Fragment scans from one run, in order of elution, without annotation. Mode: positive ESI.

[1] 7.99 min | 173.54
53.09 4
67.12 4
71.12 100
72.12 5
81.11 9
95.18 25
105.17 5
109.14 6
113.17 54
114.18 5
117.19 4
127.16 9
141.19 7
145.24 5
159.22 5
173.25 5
173.27 11
173.30 10

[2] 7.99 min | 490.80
110.21 43
111.21 3
416.73 8
417.73 3
454.75 2
462.78 2
472.77 25
473.78 9
490.80 100

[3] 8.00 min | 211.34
71.12 8
79.13 9
91.14 14
93.16 12
95.14 100
95.18 9
97.16 12
105.17 10
119.20 19
121.18 8
133.23 16
135.21 9
137.23 48
151.26 25
161.26 9
179.28 42

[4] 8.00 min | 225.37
81.15 50
85.04 27
93.16 36
95.14 100
95.18 34
97.16 40
105.17 37
118.10 20
119.20 37
121.22 41
123.20 32
137.23 32
147.26 29
149.24 33
165.25 44
179.28 25
207.34 84
225.37 79

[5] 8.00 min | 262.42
93.16 9
107.19 5
109.17 22
111.19 12
127.20 9
135.21 6
153.24 12
155.22 100
163.24 15
167.27 19
171.27 10
173.54 4
195.29 12
213.32 49
227.35 7

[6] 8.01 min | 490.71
110.21 37
173.54 3
416.73 7
417.73 2
423.58 1
444.75 2
462.78 3
472.77 26
473.65 2
473.78 5
490.70 2
490.80 100

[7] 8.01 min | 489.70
110.21 100
363.47 7
391.53 7
395.53 9
395.56 7
416.73 18
423.55 11
423.58 14
441.58 11
441.61 9
454.63 8
455.61 12
455.64 7
472.77 86
489.66 17
489.70 14
489.74 8
489.79 8

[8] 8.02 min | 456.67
329.46 34
343.49 42
361.49 47
361.52 45
371.52 34
375.55 35
379.51 42
389.51 37
389.54 61
403.57 42
407.54 55
407.57 61
421.57 61
421.60 100
439.59 45
439.63 60
456.68 17
456.73 18

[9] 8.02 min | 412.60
301.44 35
305.40 31
319.43 46
319.47 45
333.50 32
337.46 54
347.46 35
347.49 61
351.49 38
361.52 41
365.48 58
365.52 54
379.51 56
379.55 100
397.54 55
397.58 60

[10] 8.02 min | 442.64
315.44 35
329.46 46
333.46 31
347.49 46
361.52 28
365.52 30
375.52 66
379.55 34
389.55 35
393.51 33
393.54 71
407.54 29
407.57 100
407.61 30
425.57 28
425.60 82
442.73 20

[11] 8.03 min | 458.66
303.42 30
331.45 47
345.48 45
349.47 37
359.47 29
363.50 64
373.50 29
381.53 30
391.53 72
395.56 29
405.56 38
409.56 85
409.59 31
423.58 100
423.62 50
441.61 56
458.71 15
458.75 21

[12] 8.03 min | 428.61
273.38 36
287.41 30
291.41 31
301.41 31
319.43 36
333.46 56
347.49 30
351.49 52
361.49 54
361.52 31
365.52 56
379.51 71
393.54 100
393.58 50
411.57 86
428.62 34
428.70 26
428.74 14

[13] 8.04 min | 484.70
329.46 32
357.49 32
371.52 43
389.55 53
403.57 31
407.57 28
417.57 62
417.60 29
421.60 30
431.60 35
431.63 31
435.60 67
449.59 31
449.63 100
449.66 46
450.63 28
467.65 62
484.86 34

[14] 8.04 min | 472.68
319.43 42
329.46 42
347.46 50
365.48 48
375.52 44
379.51 65
379.55 45
389.55 49
393.54 46
407.54 84
407.57 96
421.60 63
425.57 100
425.60 62
439.60 88
439.63 89
457.66 22

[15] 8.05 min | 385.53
205.29 33
231.33 35
245.36 33
249.36 33
259.35 38
263.39 33
277.38 40
291.41 84
305.44 40
309.44 51
319.43 55
323.47 51
337.46 100
351.49 100
351.53 50
369.52 99

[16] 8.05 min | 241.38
93.16 21
111.15 29
121.18 46
123.17 6
125.18 23
135.25 23
145.24 20
159.27 27
163.27 52
169.27 38
177.30 20
181.27 18
187.30 54
195.33 19
201.15 5
205.33 100
223.35 26
241.38 27

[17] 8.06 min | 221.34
55.07 10
57.13 30
91.14 25
105.17 32
119.20 40
120.20 27
133.23 50
143.19 19
147.23 25
161.26 89
165.25 25
173.54 31
175.29 34
179.28 72
180.27 97
203.31 41
221.34 100
221.37 81

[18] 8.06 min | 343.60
114.20 100
146.26 15
163.24 16
173.54 16
205.29 16
233.31 15
242.41 28
249.36 19
259.46 17
267.39 18
277.38 19
281.42 22
295.41 26
309.44 23
327.47 27
343.42 13
343.60 32

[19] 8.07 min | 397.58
181.30 29
245.36 32
259.39 34
275.40 32
303.42 55
319.47 31
321.45 41
331.45 36
335.48 43
345.51 30
349.47 71
363.50 76
363.54 56
381.53 100
381.57 39
397.54 40

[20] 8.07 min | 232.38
67.12 7
95.18 12
106.07 8
109.21 65
113.17 25
119.20 12
137.23 100
155.26 20
165.25 76
169.29 69
173.54 6
179.28 11
183.28 23
197.31 32
201.15 21
201.31 25
215.34 25
232.44 8

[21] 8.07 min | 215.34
67.12 12
81.15 7
93.16 6
95.18 22
109.21 74
113.17 18
119.20 23
123.20 8
137.23 100
155.26 10
165.25 42
169.29 23
183.28 8
197.31 9
201.31 6
215.32 7

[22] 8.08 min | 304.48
111.15 4
121.19 12
149.24 8
163.24 23
177.27 32
181.27 13
193.28 5
195.30 25
205.29 14
209.32 6
223.32 14
237.35 100
238.35 6
255.38 6
269.41 12

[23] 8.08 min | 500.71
173.54 40
373.50 47
387.53 44
405.56 69
415.59 43
419.55 37
433.58 77
433.62 59
437.61 40
447.61 41
447.64 54
451.61 100
451.64 51
452.61 38
465.64 91
465.67 94
466.64 44
483.67 63

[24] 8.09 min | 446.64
181.30 59
273.38 47
291.41 40
319.43 60
329.50 53
333.46 46
337.46 48
347.53 41
351.49 74
361.49 38
361.56 80
379.51 100
379.59 54
393.54 38
397.54 78
411.57 84
446.66 25
446.73 35

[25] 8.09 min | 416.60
247.34 42
279.40 42
289.39 59
293.43 35
303.42 44
307.42 55
321.45 75
335.44 37
339.48 59
349.47 77
353.51 43
363.50 36
367.50 95
381.53 100
381.57 42
399.56 54
416.69 88

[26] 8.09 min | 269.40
115.15 11
121.18 63
133.20 12
135.21 16
149.24 16
153.24 12
159.24 15
163.24 80
177.23 6
177.27 85
191.30 20
193.28 21
195.29 47
205.29 23
209.32 18
219.32 22
237.31 15
237.35 100

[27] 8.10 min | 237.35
55.07 6
105.17 9
107.19 9
115.15 5
121.18 26
123.20 13
131.22 14
133.20 19
135.21 18
149.24 14
159.24 14
161.22 12
163.24 81
177.27 100
193.28 19
205.29 16
237.35 25
237.38 9

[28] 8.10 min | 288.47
133.23 5
157.26 5
161.26 12
175.29 15
179.28 18
185.28 7
193.31 14
203.31 35
221.34 69
239.36 100
240.37 5
271.42 5

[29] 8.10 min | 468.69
173.54 27
341.48 31
355.51 30
359.50 30
373.53 41
387.56 27
391.56 31
401.56 41
415.59 41
419.55 40
419.59 46
433.58 40
433.61 100
433.65 33
451.61 39
451.64 72
468.65 28
468.69 35

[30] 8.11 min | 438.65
163.20 23
329.46 29
343.49 44
357.52 37
361.49 35
361.52 31
371.52 37
375.55 37
385.55 29
389.51 33
389.55 52
403.54 31
403.57 100
421.57 40
421.60 90
438.61 35
438.65 48

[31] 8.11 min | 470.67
315.43 38
357.49 38
361.49 42
375.52 71
389.55 40
393.54 47
403.54 63
403.57 47
407.57 45
417.57 35
417.60 45
421.57 89
421.60 38
435.60 100
435.63 96
453.62 79
453.66 57
470.67 24

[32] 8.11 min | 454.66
299.42 26
327.45 26
341.48 35
345.48 39
359.50 55
363.50 30
373.53 40
377.53 45
387.53 54
391.56 46
401.56 36
405.56 73
419.59 100
419.62 51
437.61 93
437.65 29
454.66 47

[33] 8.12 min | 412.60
301.44 43
319.43 47
319.47 51
333.50 41
337.46 54
347.46 36
347.49 59
351.49 42
351.53 35
361.52 39
365.49 63
365.52 53
379.52 53
379.55 100
397.54 65
397.58 58

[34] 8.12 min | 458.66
303.42 28
331.45 41
345.48 39
349.47 38
363.50 59
377.53 32
381.53 43
391.53 75
391.56 34
395.56 37
405.56 38
405.59 30
409.55 86
423.58 100
423.62 45
441.61 72
458.66 17
458.74 18

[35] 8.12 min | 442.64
287.41 35
315.44 33
329.46 32
333.46 33
347.49 62
361.52 35
365.52 41
375.52 69
379.55 41
389.55 40
393.51 32
393.54 78
407.57 100
407.61 32
410.63 47
425.60 79
442.69 20

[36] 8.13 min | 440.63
317.45 26
331.45 24
345.48 42
363.50 36
373.50 36
373.53 26
377.53 32
387.56 29
391.53 57
391.56 28
405.56 74
405.59 59
408.63 100
423.58 79
423.62 42
440.63 37
440.66 18
440.69 20

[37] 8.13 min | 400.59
245.36 44
273.38 39
287.41 44
291.41 42
305.44 67
319.43 29
319.47 32
323.43 30
323.47 37
333.46 58
337.50 39
351.46 30
351.49 78
365.52 100
383.51 32
383.55 73
400.68 28

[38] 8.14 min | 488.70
110.21 30
173.54 35
333.46 32
361.49 38
375.52 28
393.54 58
403.54 28
403.57 26
407.54 30
421.57 61
421.60 44
435.60 27
435.63 31
439.59 65
453.62 54
453.66 42
454.63 29
488.78 100

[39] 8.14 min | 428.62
303.42 47
317.45 48
321.45 44
335.44 38
335.48 67
349.47 35
353.51 39
363.50 77
367.54 45
377.53 40
381.50 49
381.53 75
395.53 40
395.56 100
413.55 35
413.59 66

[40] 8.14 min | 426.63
271.40 29
331.45 30
331.48 49
345.51 37
349.47 30
359.50 43
363.54 31
373.53 38
377.50 43
377.53 62
391.53 39
391.56 100
409.55 57
409.59 81
426.60 32
426.63 35
426.68 21

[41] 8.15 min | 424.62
287.41 20
301.44 21
311.44 20
315.43 20
329.46 36
347.49 31
357.49 33
361.52 33
375.52 48
389.55 65
389.58 26
393.54 20
407.57 85
407.61 23
424.58 23
424.62 42
424.66 67
424.73 100

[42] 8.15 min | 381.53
227.33 31
243.34 44
261.37 30
271.36 32
275.40 30
287.41 34
289.39 31
303.42 51
319.47 44
331.45 31
333.46 42
347.49 72
349.47 31
363.54 30
365.52 100
381.53 53

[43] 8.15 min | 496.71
341.48 28
369.50 30
401.56 48
415.59 34
419.59 30
429.58 47
433.61 35
443.61 30
443.65 39
447.61 60
447.65 28
461.64 100
461.67 57
462.64 34
479.67 78
479.70 34
480.67 41
496.68 30

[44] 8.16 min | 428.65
273.38 33
301.41 37
315.43 35
319.43 36
333.46 54
351.49 52
361.49 56
361.52 40
365.52 36
375.55 36
379.51 76
379.55 37
393.54 100
393.58 72
411.57 81
411.61 39
428.68 24
428.70 31

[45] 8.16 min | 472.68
327.45 27
345.48 38
359.50 31
363.50 33
377.53 52
387.53 32
391.53 33
391.56 30
405.56 100
406.56 29
419.59 36
423.55 29
423.58 71
437.61 90
437.65 32
438.62 27
455.64 42
472.78 18

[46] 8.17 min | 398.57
243.34 42
261.37 40
271.37 39
275.40 43
289.39 43
303.42 66
321.45 55
331.45 56
331.48 38
335.48 54
349.47 90
363.50 77
363.54 69
381.53 100
381.57 42
398.58 38
398.66 20

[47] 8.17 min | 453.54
89.13 23
93.16 23
105.17 18
131.22 18
185.32 19
299.42 18
359.50 21
375.51 18
387.53 29
391.56 23
405.56 35
419.58 47
419.62 19
437.58 23
437.61 54
453.54 100
453.62 32

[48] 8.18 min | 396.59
287.38 31
287.41 32
301.44 55
315.47 29
319.43 34
319.47 43
329.46 31
333.50 38
347.46 39
347.49 49
361.49 33
361.52 81
379.51 52
379.55 100
396.56 31
396.59 37

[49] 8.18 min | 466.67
311.44 26
329.46 26
353.49 33
371.52 52
389.54 46
399.54 38
403.57 41
413.57 36
413.61 33
417.57 48
431.60 94
431.63 58
435.60 27
449.59 26
449.63 100
449.66 60
466.67 49
466.71 34

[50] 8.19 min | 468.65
341.48 33
355.51 39
359.50 35
373.50 33
373.53 43
391.53 34
391.56 34
401.56 56
405.56 38
415.59 40
419.55 45
419.59 65
433.58 48
433.62 100
451.61 59
451.64 82
468.65 27
468.69 39

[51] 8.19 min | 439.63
301.44 35
343.49 35
345.48 47
359.50 36
363.50 43
373.50 44
373.53 39
377.53 42
391.53 77
405.56 83
405.59 74
422.61 46
423.58 100
423.62 65
439.59 44
439.63 39

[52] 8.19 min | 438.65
283.41 30
329.46 30
331.52 31
343.49 46
357.52 42
361.52 38
371.52 42
375.55 55
385.55 38
389.54 58
403.54 36
403.57 92
421.57 44
421.60 100
438.61 39
438.65 54

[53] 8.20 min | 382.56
215.34 40
245.36 44
259.39 31
273.38 37
287.41 48
291.41 35
305.44 61
315.43 29
319.47 41
333.46 67
347.49 68
347.53 45
351.49 30
365.52 100
382.57 46
382.62 32
382.65 39

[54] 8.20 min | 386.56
173.27 37
215.32 43
261.37 62
275.40 53
279.40 43
289.39 40
293.39 55
293.43 80
307.42 43
307.46 37
311.42 53
311.46 37
321.45 100
339.44 51
339.48 88
353.51 97

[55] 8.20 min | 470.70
315.44 42
343.46 44
357.52 41
361.49 40
375.52 65
375.55 35
393.54 44
403.54 64
403.57 61
417.60 51
421.57 90
421.60 48
435.60 100
435.63 90
436.60 42
453.63 74
453.66 56
470.67 27

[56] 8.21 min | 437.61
173.54 30
299.42 31
343.49 45
359.50 43
361.52 30
375.55 45
389.55 38
403.54 36
403.57 87
405.56 47
419.59 33
420.59 36
421.57 53
421.60 92
437.58 44
437.61 100

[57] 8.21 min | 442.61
287.41 41
329.46 33
333.46 38
347.46 30
347.49 59
365.52 42
375.52 59
379.55 36
389.55 43
393.51 39
393.54 90
407.54 37
407.57 100
407.61 34
425.57 41
425.60 85
442.73 15

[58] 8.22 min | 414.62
291.41 36
301.44 40
305.44 35
319.43 37
319.47 50
337.46 54
347.46 36
347.49 62
351.49 37
361.52 42
365.48 73
365.52 66
379.51 63
379.55 100
397.54 70
397.58 63
414.68 20

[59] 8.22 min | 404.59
138.19 40
161.20 28
179.28 48
186.26 33
189.28 32
235.33 31
249.36 31
277.38 48
295.41 41
309.44 56
327.47 31
337.46 49
355.49 62
369.52 39
404.57 57
404.61 32
404.64 45
404.68 100

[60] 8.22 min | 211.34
55.07 10
57.09 44
67.12 15
79.13 21
81.11 7
81.15 23
91.14 18
95.14 38
105.17 32
107.19 17
109.17 15
119.20 17
123.20 27
133.23 36
135.21 100
137.23 17
151.26 79
179.28 90

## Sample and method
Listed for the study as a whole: Synechococcus, environmental samples
Instrument: Orbitrap ID-X
Run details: method: Orbitrap ID-X, positive mode, MS2; extract: PPL solid-phase extraction; material: marine dissolved organic matter
Study: DOM Interlab-LCMS 2021 - lab13
